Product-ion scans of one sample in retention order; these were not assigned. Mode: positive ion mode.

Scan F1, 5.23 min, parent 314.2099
146.0598 168
174.0570 225
175.0592 458
176.0667 168
184.0750 171
188.0730 358
189.0764 100
200.0633 108
221.0289 93
227.0948 130
245.1055 187
263.1098 120
312.2117 108
314.2110 999

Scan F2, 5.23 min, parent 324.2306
151.1035 91
159.0673 263
168.0828 108
172.0726 636
173.0826 176
183.0640 231
184.0746 409
185.0828 257
186.0860 193
198.0902 505
199.0957 174
200.1017 208
211.1010 85
324.2286 999

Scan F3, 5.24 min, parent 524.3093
98.9781 137
133.0903 215
135.1201 314
153.1295 204
160.0385 170
171.1343 192
187.0507 133
211.1281 992
331.1480 148
357.1849 577
373.1312 174
381.2603 999
409.1942 163
434.2395 196

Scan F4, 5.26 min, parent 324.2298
159.0659 255
160.0740 96
172.0756 391
173.0823 120
180.0789 36
183.0691 63
184.0730 250
185.0802 90
186.0867 90
197.0845 37
198.0904 289
199.0951 55
226.1191 37
324.2330 999

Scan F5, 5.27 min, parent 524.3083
71.0502 125
153.1273 176
169.0481 167
171.1413 245
187.0564 113
211.1301 841
245.1022 203
287.1118 128
301.1328 125
317.1295 164
323.1500 161
357.1913 916
358.2015 161
381.2614 999

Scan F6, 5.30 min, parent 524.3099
129.0555 122
153.1290 273
171.1400 206
177.0097 142
209.0842 133
211.1306 542
245.0380 131
263.0420 138
299.1134 128
357.1900 925
373.2259 150
381.2603 999
415.2277 149
433.2455 229

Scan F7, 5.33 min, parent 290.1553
146.0616 64
147.0647 54
175.0637 251
176.0679 34
185.0516 32
188.0685 114
189.0893 37
200.1087 34
245.1022 38
263.1207 42
287.1810 53
288.1946 999

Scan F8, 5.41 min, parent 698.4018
129.0511 151
153.0533 135
171.0680 202
171.1363 495
181.1526 125
199.1738 166
245.0336 146
263.0431 187
305.1331 154
315.1053 999
409.2974 660
503.2370 327
537.2292 199
555.3466 380

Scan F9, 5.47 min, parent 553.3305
153.1317 168
211.1348 306
237.0832 97
239.1586 149
251.1740 99
263.0392 121
285.1534 99
357.1904 894
358.1937 110
385.2157 199
407.2723 635
408.2747 171
409.2874 124
553.3348 999

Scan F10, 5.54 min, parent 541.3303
197.0992 141
211.1318 187
212.1316 202
273.1097 133
283.2623 183
340.3167 999
341.3315 229
357.1864 252
360.4359 126
371.2047 149
382.1983 126
395.2775 545
411.2026 126
541.3281 820

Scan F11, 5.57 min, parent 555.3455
169.0488 153
187.0537 151
211.1246 494
212.1409 125
219.1232 91
357.1920 799
358.1866 164
383.2108 149
385.2200 162
407.2765 442
408.2840 278
409.2833 354
553.3312 758
555.3463 999

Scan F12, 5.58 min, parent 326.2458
107.0828 81
116.0484 75
159.0685 81
160.0634 91
172.0760 262
184.0755 140
185.0840 108
190.0255 83
191.0259 154
198.0893 104
227.0930 122
263.1220 100
271.1120 126
326.2469 999

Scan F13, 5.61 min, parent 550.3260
135.1202 160
153.1234 200
161.1291 206
171.1344 123
187.0601 150
211.1288 799
289.1285 120
331.1426 214
357.1878 767
383.2088 142
407.2752 999
408.2766 166
409.1777 123
548.3477 152

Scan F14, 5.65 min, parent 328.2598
137.1355 98
159.0725 80
168.0797 128
173.0241 77
184.0746 337
187.0911 80
229.1136 125
235.0799 96
242.1550 74
261.1203 114
271.2173 82
273.1312 138
326.2486 795
328.2633 999

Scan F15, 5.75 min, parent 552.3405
171.1409 190
181.1564 196
211.1311 271
213.1170 159
239.1629 240
283.2579 187
291.1400 128
311.3013 149
313.1033 165
315.1440 171
340.3256 209
357.1908 999
385.2184 174
409.2909 828

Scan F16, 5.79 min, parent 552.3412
98.9716 120
153.1316 116
187.0645 107
211.1285 278
219.1135 116
239.1584 149
304.1654 110
340.3241 246
357.1907 517
385.2164 365
385.8078 136
409.2849 999
411.1931 181
474.3620 110

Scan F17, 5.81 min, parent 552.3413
153.1237 91
158.9976 80
169.0475 86
171.1393 98
181.1559 126
199.1657 95
211.1291 428
239.1598 145
263.0424 92
273.1328 89
340.3152 102
357.1859 502
385.2160 261
409.2938 999

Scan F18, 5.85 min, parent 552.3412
102.0902 87
153.1272 162
171.1372 82
181.1547 78
187.0559 75
211.1257 303
239.1643 117
255.1211 82
273.1414 81
305.1351 80
340.3190 117
357.1862 504
385.2210 135
409.2888 999

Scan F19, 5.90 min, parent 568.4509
84.0816 81
102.0875 118
123.1293 95
142.0148 76
197.0456 76
311.2863 303
351.4053 84
368.3477 999
369.3576 244
392.2451 84
448.2983 95
529.1109 107
538.3290 79
568.4536 157

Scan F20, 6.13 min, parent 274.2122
146.0536 114
160.0787 82
172.0737 112
173.0825 82
175.0620 101
180.0698 128
202.0787 88
230.1467 74
244.1623 85
245.1793 144
258.1837 337
259.1870 407
272.1990 276
274.2140 999

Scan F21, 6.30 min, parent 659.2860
142.1135 85
213.0888 123
278.1999 82
287.1804 107
340.2865 82
341.2396 95
357.1758 104
391.1725 79
393.0911 76
419.2031 101
429.2462 126
526.2260 76
657.3824 183
659.2872 999

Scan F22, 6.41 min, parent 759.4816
86.0981 71
95.0887 69
184.0699 999
186.0747 123
188.1037 140
241.0551 88
260.1734 101
267.1908 88
311.2946 344
312.2993 96
498.5983 81
551.3174 64
599.5005 79
759.4715 201

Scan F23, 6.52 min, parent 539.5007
71.0859 149
125.0963 176
160.1435 188
163.1473 208
199.1720 219
247.2458 157
257.2492 180
265.2487 235
275.2552 243
380.1704 172
496.2938 999
497.3002 384
498.2769 141
503.4796 239

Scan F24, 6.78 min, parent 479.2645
88.0428 899
105.0741 899
224.1239 766
247.0294 633
311.3124 999
328.3067 799
337.2014 899
437.2867 699
442.3798 933
477.2267 966
477.4502 766

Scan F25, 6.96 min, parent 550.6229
135.1151 82
177.1232 79
180.0704 71
260.1534 79
265.0909 82
270.2127 85
283.1451 85
298.3440 101
392.2588 93
401.2221 82
436.1423 85
513.3537 74
548.3295 98
550.6251 999

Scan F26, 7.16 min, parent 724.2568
287.0948 32
311.2995 41
333.0318 53
335.0392 37
415.1178 82
549.2279 81
667.2000 135
669.2023 62
683.2343 999
684.2399 235
685.2328 370
686.2352 109
721.3513 37

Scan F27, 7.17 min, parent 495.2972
125.1321 102
175.0677 121
180.0275 74
239.1493 153
281.1641 129
368.3456 86
464.4893 114
493.3468 63
495.2992 999

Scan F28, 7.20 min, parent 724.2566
286.1837 44
333.0502 31
349.0642 43
359.0517 53
399.0837 68
667.2062 164
669.2031 60
683.2361 999
684.2395 219
685.2351 300
686.2416 52

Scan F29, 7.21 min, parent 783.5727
189.0153 71
281.1734 62
281.2608 47
283.2526 51
301.1417 87
312.3009 61
313.2058 47
314.2239 40
391.2861 149
393.2971 999
394.2984 221
413.2682 849
414.2718 209
781.5410 42

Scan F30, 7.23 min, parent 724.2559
144.0814 62
260.1628 88
311.3081 63
314.1997 88
359.0464 77
369.0708 84
381.0672 74
667.2168 94
668.1945 69
669.1964 65
683.2379 999
684.2398 277
685.2319 362
686.2440 112

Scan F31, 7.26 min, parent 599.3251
224.0771 7
236.0549 7
260.1672 98
261.1711 25
283.2528 6
286.1814 19
314.1882 8
333.1884 9
410.1688 8
525.3956 6
596.8215 7
597.3436 11
597.5224 9
599.3320 999

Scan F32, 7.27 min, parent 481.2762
109.1111 542
179.1055 628
270.2743 999
437.3313 542
439.3570 685
443.3475 714
478.7924 856
479.2430 428
479.3671 799

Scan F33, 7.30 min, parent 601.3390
140.1160 7
185.0841 9
260.1611 15
261.1682 8
286.1796 10
288.2027 8
310.1243 8
311.3008 7
540.4954 7
572.3949 7
583.3384 8
598.8665 7
599.3287 113
601.3452 999

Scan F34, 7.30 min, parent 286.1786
146.0572 95
147.0694 64
159.0695 47
160.0239 32
167.9572 32
175.0640 581
176.0674 79
186.0560 999
187.0624 88
188.0724 123
200.0735 33
202.0918 79
203.1241 37
284.2957 44

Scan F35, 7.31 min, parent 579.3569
259.0588 101
315.1197 170
337.1025 346
393.1560 645
394.1675 119
449.2289 855
450.2269 204
505.2893 999
506.2942 319
507.2939 72
521.2861 72
561.3444 76
577.3678 74
579.3552 90

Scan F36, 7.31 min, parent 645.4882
260.1641 66
284.2669 35
601.3472 999
602.3522 656
603.3517 113
642.9177 40

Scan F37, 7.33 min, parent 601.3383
162.0538 53
247.0211 41
261.1772 56
287.1936 43
288.1902 101
316.2488 45
339.2201 41
420.1728 48
435.2794 51
543.2839 49
559.4931 54
587.0070 45
599.3321 299
601.3469 999

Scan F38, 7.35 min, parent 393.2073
149.0277 100
163.1511 92
189.1204 67
258.1537 67
337.2624 70
390.3063 134
393.2122 999

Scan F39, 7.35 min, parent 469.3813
102.0910 55
116.0492 52
144.1047 47
167.1154 61
176.1329 64
256.2932 38
312.1926 80
331.3304 38
369.3636 50
429.3128 47
453.4311 43
467.2443 93
467.3394 69
469.3861 999

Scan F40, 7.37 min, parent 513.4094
114.1000 60
116.0555 54
131.0835 60
155.0866 58
203.1772 62
258.1524 80
286.1777 74
297.2160 52
463.2677 78
472.4637 70
499.3824 54
510.2234 66
511.3966 123
513.4102 999

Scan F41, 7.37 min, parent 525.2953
108.0814 88
242.1553 102
270.3157 94
288.1976 125
355.1440 79
358.2982 91
399.3346 82
437.2477 88
484.3103 94
506.2717 74
522.5955 360
523.2687 91
523.5993 128
525.2964 999

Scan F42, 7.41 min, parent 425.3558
122.0993 39
149.1361 34
169.1396 34
217.1846 32
319.2017 36
323.3146 33
351.2194 35
352.2435 37
377.2440 39
391.2556 79
407.3050 75
423.2141 71
423.3292 999
425.3576 335

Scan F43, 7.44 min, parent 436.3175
143.0581 76
188.0783 61
191.1855 51
251.1148 48
381.2513 68
397.3893 53
404.2804 76
433.1799 48
434.3623 53
434.7295 68
436.3231 999

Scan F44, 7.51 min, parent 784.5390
122.0962 999
123.0955 194
124.0843 61
311.2895 36
439.2000 51
450.7302 44
495.2599 114
551.3262 92
607.4037 42
608.3646 32
613.3435 38
664.4641 34
782.4981 34

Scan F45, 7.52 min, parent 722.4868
383.1375 137
439.2063 439
440.2048 117
495.2672 886
496.2606 270
551.3268 659
552.3390 220
607.3900 666
608.3870 283
609.3997 144
663.4465 234
664.4537 162
665.4404 135
685.4382 999

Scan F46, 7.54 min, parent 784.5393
118.0835 31
122.0977 999
123.0989 98
124.0930 112
125.0995 37
439.2065 71
495.2796 136
496.2647 48
551.3342 51
607.3910 54
607.9769 31
664.4756 31
781.4523 57

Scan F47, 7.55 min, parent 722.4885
307.1112 130
319.1228 96
327.0741 105
383.1435 238
439.2037 540
495.2687 900
496.2737 390
551.3305 594
552.3392 283
607.3903 631
608.3989 192
663.4655 289
685.4446 999
686.4387 161

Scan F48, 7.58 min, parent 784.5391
122.0981 999
123.0949 188
124.0896 160
125.0902 52
183.1984 38
307.1008 39
383.1371 48
440.1877 34
450.7348 47
475.7283 44
506.2945 48
551.3371 34
607.4066 41
608.3799 69

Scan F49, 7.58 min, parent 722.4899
327.0634 67
383.1395 112
439.2011 140
495.2709 398
496.2680 140
551.3311 384
552.3351 139
607.3940 392
608.3952 205
663.4460 95
664.4712 95
685.4418 999
686.4661 70
703.9547 75

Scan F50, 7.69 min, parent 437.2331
211.1420 104
260.1558 86
354.3070 59
434.7895 54
435.3561 126
437.2379 999

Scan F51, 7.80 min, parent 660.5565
93.0706 75
128.1375 49
130.1602 999
131.1662 156
208.0763 51
260.1637 61
273.2476 58
313.1792 89
529.3909 65
551.3159 68
607.3620 56
626.8851 89
657.3676 68
658.3794 84

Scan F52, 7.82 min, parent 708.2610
299.0298 43
317.0374 59
333.0578 103
417.1241 48
433.1262 61
651.2108 110
652.2053 50
653.1928 43
667.2399 999
668.2469 279
669.2317 294
670.2416 80
671.2274 38
685.2525 38

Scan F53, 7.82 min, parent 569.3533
89.0627 460
258.1527 476
275.1899 396
284.1973 349
286.1808 999
303.1798 476
442.3813 317
528.3212 381
566.3416 317
567.3104 507
567.5881 476

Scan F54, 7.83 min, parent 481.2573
168.0801 57
169.9280 95
216.0963 55
217.1000 75
259.2394 90
279.1161 52
295.2525 52
389.2477 47
439.3506 40
450.2723 82
463.3230 102
478.4470 50
479.4687 67
481.2601 999

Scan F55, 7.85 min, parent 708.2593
208.1223 111
299.0160 113
317.0392 91
333.0699 283
383.0736 204
433.1158 172
456.7469 98
651.2231 153
653.1996 236
667.2446 999
668.2379 500
669.2388 598
705.5242 111
708.2695 89

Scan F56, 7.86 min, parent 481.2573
182.1033 51
288.1978 73
393.2062 63
413.2746 56
435.2110 58
442.3140 53
478.2730 51
478.4124 117
479.2632 97
481.2579 999

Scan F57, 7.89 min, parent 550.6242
213.7694 52
298.3445 99
312.1799 39
313.1771 227
314.2068 41
317.2798 28
379.1999 53
406.2170 34
481.2608 53
485.4509 31
517.2595 52
547.3685 28
547.4209 30
550.6274 999

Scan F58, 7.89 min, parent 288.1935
143.0654 77
146.0541 186
147.0650 113
162.0531 79
175.0617 428
176.0626 131
186.0552 578
187.0585 134
188.0675 169
189.0717 92
198.0884 88
200.1090 83
286.1808 584
288.1953 999

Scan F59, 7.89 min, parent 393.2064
133.1054 50
149.0271 101
217.1657 77
238.1648 53
327.2189 61
391.1945 66
393.2060 999

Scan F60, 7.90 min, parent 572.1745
116.0519 249
152.0536 143
172.1145 999
173.1251 287
204.0807 131
219.1994 143
231.1156 177
285.0230 126
286.0346 417
333.9707 126
371.1035 185
499.4682 131
569.3145 535
570.3243 316

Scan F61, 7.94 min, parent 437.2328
349.1633 57
421.2165 67
435.2063 67
435.3437 47
437.2357 999

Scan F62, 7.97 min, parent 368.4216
313.2035 69
324.3402 74
348.1257 110
368.4228 999

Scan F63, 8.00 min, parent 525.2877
165.1508 78
197.1084 72
287.1485 78
424.4008 110
442.5008 91
481.3515 135
482.3587 110
494.2811 125
522.4454 75
522.5945 701
523.2378 78
523.4741 116
523.6002 395
525.2869 999

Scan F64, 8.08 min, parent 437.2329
77.0022 131
189.1282 69
203.0591 69
211.1492 86
250.2158 65
435.3079 55
437.2318 999

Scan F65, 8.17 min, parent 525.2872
196.0722 86
260.1639 93
271.1904 104
286.1888 97
381.2783 100
423.3521 86
437.2216 114
450.2454 121
499.3260 100
522.5941 581
523.4628 118
523.5996 639
523.7620 111
525.2858 999

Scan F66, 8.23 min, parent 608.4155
97.1040 56
161.1213 54
177.1062 60
243.0091 58
283.2630 159
324.3236 41
435.3173 56
451.2193 47
568.4667 62
574.3022 45
604.8511 75
605.4087 60
606.6946 41
608.4232 999

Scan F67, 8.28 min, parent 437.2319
95.0863 762
155.0554 999
171.0687 631
194.2118 631
259.1478 657
340.3242 736
434.2286 762

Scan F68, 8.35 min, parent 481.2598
149.0420 50
260.1627 50
273.2570 69
431.1895 50
474.1400 59
478.2477 66
479.2614 54
479.4288 78
481.2563 999

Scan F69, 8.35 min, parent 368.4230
150.0710 97
251.1738 132
268.2542 85
324.3216 82
325.3449 82
368.4198 999

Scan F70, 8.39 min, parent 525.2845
97.0973 87
228.1684 87
268.2957 119
296.3362 87
298.3480 87
299.3392 80
314.0280 109
494.2655 87
522.2863 96
522.4742 90
522.5986 453
523.2613 225
523.6053 129
525.2897 999

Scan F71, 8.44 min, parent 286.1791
146.0648 412
147.0721 251
174.0548 340
175.0686 999
175.1497 118
176.0774 161
184.0763 140
186.0613 813
188.0762 645
198.0988 233
200.0732 226
202.0933 279
240.2639 122
284.3359 276

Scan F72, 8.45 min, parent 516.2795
121.1053 333
122.0983 999
134.9992 523
138.1501 492
286.1984 333
360.1349 492
377.1948 650
429.2493 396
465.7980 523
475.4100 476
477.3717 349
510.7308 349
513.5581 364
513.7459 492

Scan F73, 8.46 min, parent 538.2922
90.0610 553
95.0955 553
144.0861 482
175.0654 446
178.1232 535
214.1217 464
251.2037 571
257.1485 428
265.9622 428
282.2924 999
299.3289 535
344.3446 464
496.3846 517
535.8968 660

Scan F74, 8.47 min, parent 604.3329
89.0718 738
130.1629 785
177.1170 785
195.0093 690
240.9750 642
286.1877 761
288.2077 832
311.3221 666
331.1825 904
367.2218 999
375.2200 713
481.2635 666
560.8376 690
579.6352 666

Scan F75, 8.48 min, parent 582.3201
89.0658 484
144.0785 796
226.9590 500
242.9282 500
287.1482 828
298.8881 421
427.1522 531
516.3065 999
516.7846 640
538.4084 437
542.3053 515
545.3009 640
569.3282 421
579.5432 640

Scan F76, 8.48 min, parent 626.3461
89.0621 478
133.0879 340
144.0785 659
166.0919 712
177.1232 999
189.1086 595
199.1024 329
288.2246 340
311.3051 404
532.9499 446
545.3525 329
570.5402 436
575.8475 383
622.8399 340

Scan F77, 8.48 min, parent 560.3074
122.1034 973
175.1582 794
192.1006 846
281.2917 846
283.0584 769
284.2823 666
407.2338 897
490.2545 820
494.2851 794
508.2994 691
510.2701 999
516.2921 999
521.4319 717
553.3004 691

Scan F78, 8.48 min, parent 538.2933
128.0337 658
177.1124 999
181.9462 633
205.1151 658
258.1820 658
287.1975 658
373.3300 926
408.7917 804
447.2361 658
455.3607 633
497.3842 682
498.3891 804
523.2966 658
531.3912 731

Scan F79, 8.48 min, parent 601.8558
87.0502 443
89.0598 999
115.0592 386
133.0911 659
144.0785 874
166.0957 386
175.0992 636
177.1231 659
178.1233 397
243.1767 409
245.0988 386
421.2314 545
450.2742 590
599.3530 806

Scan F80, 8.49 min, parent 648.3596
89.0658 920
90.0610 507
140.0822 507
144.0861 539
166.0909 999
177.1111 825
178.1225 523
210.1206 840
311.3016 476
331.1780 999
401.1212 634
481.2914 523
502.4244 476
625.3758 523

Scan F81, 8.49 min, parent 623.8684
133.0894 999
144.0843 406
146.0977 851
173.0808 386
177.1208 791
199.0983 366
245.2386 376
288.1753 346
348.1877 336
421.1922 346
481.2774 396
553.3243 336
620.3647 682
620.6566 336

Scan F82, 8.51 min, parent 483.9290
144.0745 139
199.1018 98
217.0545 98
283.1900 106
287.1511 106
332.1788 110
350.1911 110
450.2504 126
450.7426 114
463.2438 139
471.7471 135
480.2440 102
481.2699 999
483.9330 595

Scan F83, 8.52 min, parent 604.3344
177.1075 774
230.1589 849
231.9999 575
239.1512 650
284.2852 999
292.1085 724
333.1438 624
350.1911 624
357.1436 599
469.3137 924
534.6140 774
557.3407 874
601.6943 724
602.0372 774

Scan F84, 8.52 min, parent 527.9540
130.1593 103
144.0822 240
172.0712 100
177.1075 98
183.0606 100
187.1102 77
227.2048 90
243.1203 82
509.2631 95
523.9824 98
524.7706 98
525.2941 209
526.2884 85
527.9615 999

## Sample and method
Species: Pseudomonas aeruginosa
Mass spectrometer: microTOF LC
Study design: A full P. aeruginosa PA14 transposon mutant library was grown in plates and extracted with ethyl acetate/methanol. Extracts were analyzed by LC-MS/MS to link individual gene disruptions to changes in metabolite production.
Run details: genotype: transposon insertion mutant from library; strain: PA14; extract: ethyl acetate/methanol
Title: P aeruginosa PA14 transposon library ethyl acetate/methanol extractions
